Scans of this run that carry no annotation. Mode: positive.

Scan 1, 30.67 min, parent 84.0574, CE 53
56.0498=100.00; 56.5393=76.95; 57.4109=71.22; 74.0966=77.43

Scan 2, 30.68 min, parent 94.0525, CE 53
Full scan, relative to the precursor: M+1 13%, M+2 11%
52.0185=100.00; 67.0419=95.85; 83.0232=67.23

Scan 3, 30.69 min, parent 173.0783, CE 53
91.9999=67.53; 92.0047=79.79; 160.8772=57.32; 173.0789=100.00

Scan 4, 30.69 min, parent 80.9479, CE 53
53.9979=46.80; 54.0342=100.00

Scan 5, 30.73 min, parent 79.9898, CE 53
58.2763=92.35; 66.9226=100.00; 67.7071=94.77; 75.7295=91.65

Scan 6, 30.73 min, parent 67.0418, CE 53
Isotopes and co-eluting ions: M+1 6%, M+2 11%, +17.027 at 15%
60.0853=100.00

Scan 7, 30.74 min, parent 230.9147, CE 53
56.0069=88.67; 97.0584=94.43; 119.9798=91.94; 155.0911=95.75; 160.1572=100.00

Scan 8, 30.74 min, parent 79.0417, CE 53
50.3371=5.20; 51.2001=5.05; 52.0186=100.00; 59.2155=7.54; 64.9967=5.63; 68.7056=5.69; 79.0417=10.82

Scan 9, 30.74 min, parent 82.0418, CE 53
52.2827=50.83; 53.9979=54.33; 55.0376=100.00; 65.8125=46.99; 69.3838=44.14

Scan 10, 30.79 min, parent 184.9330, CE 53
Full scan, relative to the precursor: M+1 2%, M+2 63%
92.0035=100.00; 116.1024=58.74; 116.1116=61.77; 119.1466=67.04; 144.0211=61.38; 164.1090=69.78

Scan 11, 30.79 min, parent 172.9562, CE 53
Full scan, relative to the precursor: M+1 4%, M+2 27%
53.5594=66.80; 58.9419=76.03; 65.4463=67.09; 68.1158=72.07; 79.7330=88.13; 97.8055=80.32; 98.7719=100.00; 123.5131=96.34

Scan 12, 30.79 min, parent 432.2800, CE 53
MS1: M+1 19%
76.9102=23.89; 89.0597=71.19; 98.0262=28.86; 193.9660=26.27; 299.7329=26.49; 381.8997=32.18; 415.2568=100.00; 432.2802=80.03

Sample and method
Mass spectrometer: Thermo Q Exactive Orbitrap
Sample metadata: run type: blank
Study: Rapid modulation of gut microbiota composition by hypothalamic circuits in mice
